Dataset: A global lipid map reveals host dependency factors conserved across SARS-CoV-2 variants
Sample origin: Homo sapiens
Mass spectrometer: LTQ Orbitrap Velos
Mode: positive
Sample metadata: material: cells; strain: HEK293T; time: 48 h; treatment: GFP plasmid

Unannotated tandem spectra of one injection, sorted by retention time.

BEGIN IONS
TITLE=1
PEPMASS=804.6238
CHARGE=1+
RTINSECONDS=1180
184.1624 5
605.5804 99
619.5793 79
631.7523 7
662.1504 2
663.6117 30
745.8146 12
746.6467 100
761.7574 3
END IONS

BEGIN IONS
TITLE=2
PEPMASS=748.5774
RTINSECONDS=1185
184.0738 100
184.0943 2
185.0774 26
186.0782 10
385.2745 7
748.5826 3
END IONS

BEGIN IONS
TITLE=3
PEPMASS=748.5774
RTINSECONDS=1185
184.0023 80
185.0309 19
186.1192 6
266.2626 6
364.2450 100
385.2419 48
624.5015 4
730.4783 21
END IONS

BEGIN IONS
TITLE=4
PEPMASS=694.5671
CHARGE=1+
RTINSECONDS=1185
184.0740 100
185.0776 30
186.0784 13
END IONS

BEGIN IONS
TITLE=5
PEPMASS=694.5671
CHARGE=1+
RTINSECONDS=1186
183.9919 100
185.0084 34
186.0092 13
END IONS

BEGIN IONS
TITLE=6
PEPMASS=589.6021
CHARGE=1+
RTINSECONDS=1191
121.1494 6
173.1637 2
177.1605 10
277.2633 9
289.1994 3
325.8513 10
338.3947 4
339.2083 6
383.4561 11
419.3566 3
463.4038 3
476.5160 4
509.5857 12
515.5964 7
516.6066 7
531.7023 100
533.2222 7
570.5358 8
571.5027 7
END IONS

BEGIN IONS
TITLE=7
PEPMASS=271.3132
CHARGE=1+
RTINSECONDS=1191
67.0278 9
70.0039 42
79.0629 16
96.0714 83
121.0625 62
129.1295 6
135.1693 100
END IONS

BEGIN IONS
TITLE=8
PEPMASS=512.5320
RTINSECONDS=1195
242.2482 3
258.3074 11
270.3072 100
271.3127 9
288.3177 27
289.3239 16
494.5207 5
512.5341 25
END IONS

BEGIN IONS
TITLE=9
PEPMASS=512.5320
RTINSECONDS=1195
242.2698 20
266.3006 2
289.3592 100
493.4295 10
496.3139 3
END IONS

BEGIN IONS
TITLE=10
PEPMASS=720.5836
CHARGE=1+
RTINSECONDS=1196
184.0379 100
185.0617 27
186.1033 10
677.4930 4
END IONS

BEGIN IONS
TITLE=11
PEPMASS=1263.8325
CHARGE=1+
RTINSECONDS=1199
290.1880 10
494.4372 9
640.7282 4
774.5861 14
809.6141 11
828.6022 11
835.6058 2
896.7538 14
918.6771 13
954.9503 2
956.0808 11
956.9079 18
969.7388 10
970.8306 91
971.7424 100
972.8352 76
1100.6899 17
1213.0415 6
1245.3953 18
END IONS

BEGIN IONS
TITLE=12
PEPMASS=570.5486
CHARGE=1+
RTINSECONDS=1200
121.1444 10
123.1560 10
125.1517 5
135.1644 19
136.1004 3
137.1087 12
139.1444 3
149.0923 15
150.1951 3
151.1607 7
153.1989 6
154.1404 3
167.2047 3
173.2241 5
207.2438 8
223.2771 3
225.1951 100
299.2919 3
310.3492 4
496.5848 25
514.6674 6
END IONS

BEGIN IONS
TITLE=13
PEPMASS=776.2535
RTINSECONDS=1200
281.0922 5
343.0318 5
355.1913 7
356.1958 6
357.0638 6
371.2429 11
372.1586 7
373.1384 12
385.3713 25
386.3748 34
387.4199 9
390.3106 91
391.3217 100
392.3203 21
429.1876 6
430.0984 5
445.1127 10
446.2374 7
447.2495 11
716.5764 6
757.5502 25
758.5320 13
END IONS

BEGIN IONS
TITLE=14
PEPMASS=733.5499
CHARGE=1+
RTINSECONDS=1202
120.9665 57
145.9982 5
164.0089 100
184.0740 17
185.0777 3
225.2221 4
272.2975 4
401.2076 4
419.2181 3
448.2828 8
570.5492 82
592.5312 76
610.5412 3
690.5082 19
733.5505 4
END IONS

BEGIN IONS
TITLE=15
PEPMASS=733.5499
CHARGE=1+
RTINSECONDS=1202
163.9690 7
184.0664 3
570.5659 4
592.5635 42
610.6255 6
689.9271 16
690.5635 100
END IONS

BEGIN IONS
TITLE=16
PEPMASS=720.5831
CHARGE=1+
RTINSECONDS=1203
184.0535 2
184.0741 100
185.0777 27
186.0785 11
END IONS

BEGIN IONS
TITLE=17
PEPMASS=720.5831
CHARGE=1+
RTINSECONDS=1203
184.0449 100
185.0237 32
186.0420 16
END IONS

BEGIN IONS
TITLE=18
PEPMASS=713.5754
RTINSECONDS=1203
143.8116 2
225.2223 2
226.2259 5
300.9444 2
342.0673 2
554.3319 2
570.5505 12
571.5515 17
572.5558 100
592.1559 2
END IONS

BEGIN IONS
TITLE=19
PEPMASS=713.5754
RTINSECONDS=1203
570.5676 11
571.6425 17
572.5750 100
END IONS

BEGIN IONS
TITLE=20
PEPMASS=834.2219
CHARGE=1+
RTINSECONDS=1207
146.9823 34
184.0740 100
185.0779 3
207.9998 4
299.0641 3
300.0160 4
355.0728 4
463.2231 7
465.2362 2
628.5415 13
629.5482 3
649.5218 6
650.5225 29
651.5239 10
747.4937 63
774.5160 8
END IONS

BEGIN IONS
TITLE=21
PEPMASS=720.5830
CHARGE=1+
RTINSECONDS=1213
167.9802 2
184.0739 100
185.0775 26
186.0783 11
END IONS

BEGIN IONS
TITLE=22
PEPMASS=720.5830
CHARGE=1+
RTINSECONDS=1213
184.0621 100
185.0649 28
186.0885 12
677.5442 2
720.5814 15
END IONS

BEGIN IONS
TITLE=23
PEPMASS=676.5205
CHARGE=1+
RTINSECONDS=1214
95.0861 4
97.1018 4
109.1016 2
121.1020 4
124.9383 2
135.1175 3
184.0743 2
237.2235 2
238.2256 3
266.2851 6
267.2879 7
268.2927 3
285.3014 3
311.2590 61
312.2625 100
313.2654 58
340.2973 2
364.2609 6
365.2653 12
366.2683 8
535.5076 8
676.5291 2
END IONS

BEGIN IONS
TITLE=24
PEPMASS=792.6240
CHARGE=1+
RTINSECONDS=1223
184.0605 17
605.5712 7
606.6602 8
607.6069 35
612.6651 4
651.5658 100
733.4256 15
734.5867 31
749.5607 2
774.7345 3
END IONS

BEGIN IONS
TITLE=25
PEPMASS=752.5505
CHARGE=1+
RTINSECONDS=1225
266.3358 5
267.2945 4
362.3361 14
363.3994 12
364.3591 81
365.3348 100
366.3114 53
387.3759 32
388.3806 60
389.3705 50
390.3394 33
391.3676 43
392.3298 32
611.6032 7
693.5325 5
709.5590 13
734.6056 64
END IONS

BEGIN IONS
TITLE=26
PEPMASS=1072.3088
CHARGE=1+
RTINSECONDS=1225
250.8540 4
267.0453 10
281.1465 30
325.0858 5
341.1310 8
354.1627 4
355.1382 65
371.1690 52
429.1233 55
445.2409 29
503.2209 45
577.0839 15
724.8962 10
740.3849 5
799.1617 5
811.1257 15
1017.7659 4
1028.3925 4
1034.3110 11
1035.2179 26
1036.2408 31
1037.1404 100
END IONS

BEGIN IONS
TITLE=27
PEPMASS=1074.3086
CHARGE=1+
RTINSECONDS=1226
266.9512 5
282.2090 8
341.1391 7
343.0580 5
355.1200 53
356.1791 23
357.1876 20
371.4562 4
373.2745 10
415.1606 13
416.1264 6
427.9231 6
429.2339 21
431.1292 8
444.7615 10
445.9208 6
447.2190 5
503.1802 12
504.0605 10
505.0956 5
1038.0782 35
1039.1267 100
END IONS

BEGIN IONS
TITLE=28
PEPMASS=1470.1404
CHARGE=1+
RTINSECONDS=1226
734.5453 62
735.6024 100
736.6111 55
748.6220 9
749.6083 15
750.5930 7
918.0563 4
918.7390 4
919.6322 5
1411.2957 4
END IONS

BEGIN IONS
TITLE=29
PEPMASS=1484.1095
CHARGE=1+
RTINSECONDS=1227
723.7200 65
738.4774 19
742.2596 13
748.5625 82
749.8663 91
753.1054 13
763.6393 10
919.7372 100
1439.1589 18
END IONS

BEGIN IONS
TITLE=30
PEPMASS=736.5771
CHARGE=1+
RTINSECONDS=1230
184.0738 100
185.0774 26
186.0782 12
END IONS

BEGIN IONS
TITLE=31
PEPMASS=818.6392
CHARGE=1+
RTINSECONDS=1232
184.0073 100
480.3622 3
578.3882 14
632.5922 2
633.5344 8
677.5883 14
760.6062 81
END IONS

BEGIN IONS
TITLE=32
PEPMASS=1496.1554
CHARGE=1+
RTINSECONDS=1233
734.5785 66
735.5658 99
736.5787 50
748.5833 8
749.6521 11
750.6583 6
759.5800 3
760.6060 59
761.6154 100
762.6086 64
774.5546 8
775.5888 16
776.6601 9
917.7744 4
918.6639 4
919.8202 5
943.4218 3
944.6450 10
945.7136 5
1437.0771 11
END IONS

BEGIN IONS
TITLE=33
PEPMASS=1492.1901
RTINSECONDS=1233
714.6453 2
730.9564 8
731.6868 51
732.6260 53
745.5645 4
746.7825 3
760.5717 99
761.6089 68
774.5642 9
775.7516 9
864.7889 2
914.5177 3
943.0933 14
943.7181 95
944.6655 100
1433.2169 3
END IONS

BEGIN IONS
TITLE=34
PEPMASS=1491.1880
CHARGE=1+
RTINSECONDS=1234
730.6935 5
731.5973 53
759.6771 4
760.5786 82
761.6758 2
774.6168 10
942.3268 3
943.6089 100
END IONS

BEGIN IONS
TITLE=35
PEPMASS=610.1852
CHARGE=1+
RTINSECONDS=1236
91.0576 11
149.0453 18
167.0560 12
221.0850 26
225.0436 4
239.0957 27
266.9997 3
281.0520 11
285.0106 44
299.0627 33
344.9774 7
355.0710 100
359.0297 2
373.0817 3
400.9857 12
415.0379 11
418.9964 13
489.0563 2
END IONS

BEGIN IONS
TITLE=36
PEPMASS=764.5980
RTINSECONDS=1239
184.0739 100
185.0774 44
186.0782 49
187.0815 11
764.5988 6
END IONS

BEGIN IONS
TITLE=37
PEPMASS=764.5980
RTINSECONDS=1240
184.0206 100
184.9976 48
186.0912 50
187.0670 12
188.1941 2
623.5811 3
END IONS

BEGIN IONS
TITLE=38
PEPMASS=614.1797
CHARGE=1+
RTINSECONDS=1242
91.0576 13
149.0452 16
151.0419 10
167.0556 8
221.0848 12
222.0854 9
223.0816 16
239.0954 17
241.0927 17
283.0504 9
285.0103 12
287.0080 28
299.0629 10
301.0605 24
302.0605 10
355.0707 20
356.0712 28
357.0685 100
358.0691 48
359.0665 66
420.9959 8
422.9922 11
END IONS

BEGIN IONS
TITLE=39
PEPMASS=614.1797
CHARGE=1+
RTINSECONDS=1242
221.1495 3
223.0694 5
281.2030 3
282.0912 2
283.1287 8
284.1752 3
285.2083 3
355.0686 24
356.1463 34
357.1155 100
358.1336 47
359.1190 75
373.2133 4
374.2235 2
375.1704 5
493.2238 3
581.1210 12
597.0416 5
END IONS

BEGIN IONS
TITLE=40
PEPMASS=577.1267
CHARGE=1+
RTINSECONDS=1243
121.1274 3
122.9059 3
135.0580 11
149.0651 19
163.1897 3
165.1804 10
221.1105 100
237.1834 9
239.2738 38
265.3252 27
267.2734 16
281.0622 28
299.1637 5
341.1695 14
355.1014 94
415.0931 24
489.0797 27
559.3370 6
END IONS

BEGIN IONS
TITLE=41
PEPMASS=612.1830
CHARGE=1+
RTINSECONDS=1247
91.0575 10
149.0453 21
167.0558 13
221.0850 21
223.0822 10
239.0956 25
240.0964 7
241.0924 13
281.0511 8
283.0493 8
285.0100 24
286.0118 11
287.0080 21
299.0625 20
300.0627 9
301.0599 17
355.0707 61
356.0712 38
357.0687 100
402.9821 10
417.0356 14
420.9949 12
END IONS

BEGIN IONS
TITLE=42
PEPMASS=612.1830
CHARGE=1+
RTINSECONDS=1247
221.1647 5
223.1003 3
267.0530 2
268.1504 3
269.0861 2
281.0460 5
282.1620 3
283.1257 2
355.0934 60
356.1217 40
357.0957 100
371.1291 2
373.1873 4
579.2088 8
595.0783 2
END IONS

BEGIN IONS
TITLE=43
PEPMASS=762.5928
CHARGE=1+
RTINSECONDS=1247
184.0739 100
185.0775 24
186.0783 10
END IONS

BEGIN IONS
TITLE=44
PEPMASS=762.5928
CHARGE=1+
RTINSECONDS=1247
184.0738 100
185.0698 25
186.0907 8
378.3128 14
385.3870 4
744.6470 2
END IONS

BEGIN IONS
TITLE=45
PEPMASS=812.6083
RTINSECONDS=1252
184.0172 100
185.0154 20
186.0181 2
207.9372 2
605.6000 2
627.5395 3
628.6031 6
725.6056 2
751.5813 12
752.5482 38
753.5552 9
END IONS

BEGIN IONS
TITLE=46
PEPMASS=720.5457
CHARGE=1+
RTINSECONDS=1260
577.5411 11
578.5720 15
579.5392 100
END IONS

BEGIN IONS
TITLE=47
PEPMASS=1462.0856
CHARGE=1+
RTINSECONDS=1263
577.6680 100
600.6595 32
603.7173 57
717.5806 6
741.8430 11
744.4923 35
762.4680 5
884.6932 24
1419.1948 34
END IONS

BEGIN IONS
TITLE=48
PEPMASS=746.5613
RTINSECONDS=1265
176.9928 23
184.0739 100
185.0776 11
186.0772 3
198.0885 3
265.2524 3
266.2556 4
570.5488 6
592.5319 7
603.5392 3
604.5420 6
605.5431 50
END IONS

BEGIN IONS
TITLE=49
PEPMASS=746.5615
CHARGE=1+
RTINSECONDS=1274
95.0852 4
109.1014 2
121.1018 3
184.0739 100
185.0775 9
186.0764 4
195.8612 3
265.2531 4
266.2565 7
267.2607 4
300.0135 2
351.9220 3
391.8867 2
417.9166 2
580.2511 2
582.2549 3
603.5458 6
604.5375 12
605.5428 95
608.5071 2
648.1001 2
660.9133 3
END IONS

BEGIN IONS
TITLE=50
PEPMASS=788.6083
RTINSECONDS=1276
184.0740 100
185.0775 20
186.0783 6
END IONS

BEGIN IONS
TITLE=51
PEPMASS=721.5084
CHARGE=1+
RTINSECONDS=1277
184.0435 100
185.0650 10
280.3270 3
578.6713 4
579.6023 3
580.5757 15
END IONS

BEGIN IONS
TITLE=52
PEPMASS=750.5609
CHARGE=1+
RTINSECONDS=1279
146.9823 2
184.0737 100
184.0975 2
185.0773 27
186.0781 9
END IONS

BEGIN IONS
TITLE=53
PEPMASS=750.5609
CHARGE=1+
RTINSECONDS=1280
184.0524 100
185.0630 24
186.0922 9
359.3469 4
364.2980 10
387.3575 7
390.3185 4
392.3510 9
484.4306 3
609.7560 3
625.6116 11
626.5094 19
663.4814 10
705.6481 3
706.5472 16
707.5201 21
732.7484 4
END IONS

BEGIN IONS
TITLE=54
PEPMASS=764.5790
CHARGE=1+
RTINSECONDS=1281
361.2748 3
378.2440 100
387.2460 52
404.2942 12
623.5400 5
746.5479 16
END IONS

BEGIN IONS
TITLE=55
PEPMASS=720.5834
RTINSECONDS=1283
184.0662 100
185.0608 27
186.0729 11
479.3900 5
480.3723 4
481.4340 2
579.6751 4
END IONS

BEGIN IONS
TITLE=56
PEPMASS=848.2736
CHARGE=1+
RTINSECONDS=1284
149.0454 8
167.0559 5
184.0740 17
223.0646 15
225.0435 9
239.0954 2
267.0001 2
281.0521 11
285.0108 33
297.0839 2
299.0629 35
341.0191 11
355.0712 100
359.0298 45
371.1018 6
373.0819 3
415.0366 3
429.0905 12
END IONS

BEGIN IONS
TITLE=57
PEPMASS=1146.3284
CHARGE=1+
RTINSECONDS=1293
266.9501 20
281.1195 27
282.0607 15
340.9949 21
342.1285 12
355.0856 77
356.1843 58
416.0516 12
429.1381 75
430.1163 48
445.1935 11
446.1577 9
503.3099 20
504.2950 9
591.4241 8
766.5688 20
987.5760 9
1013.7719 11
1090.7709 8
1110.4324 36
1111.5367 100
1112.4301 52
END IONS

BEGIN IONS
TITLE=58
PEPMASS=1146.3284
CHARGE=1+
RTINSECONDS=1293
281.0573 27
324.9899 7
327.1246 9
341.0845 33
355.0934 81
355.7866 8
371.1437 17
429.1342 91
445.1300 17
503.1609 29
519.3109 8
577.2449 7
741.2208 10
759.6544 6
773.0171 9
796.7595 7
1094.0476 9
1095.3131 7
1108.1415 10
1109.3146 37
1110.5320 100
1111.4019 59
END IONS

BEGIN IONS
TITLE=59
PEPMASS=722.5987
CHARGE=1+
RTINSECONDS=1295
184.0740 100
185.0776 26
186.0783 11
END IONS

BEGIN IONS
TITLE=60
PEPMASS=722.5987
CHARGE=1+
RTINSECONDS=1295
184.0654 100
185.0542 24
186.0068 11
END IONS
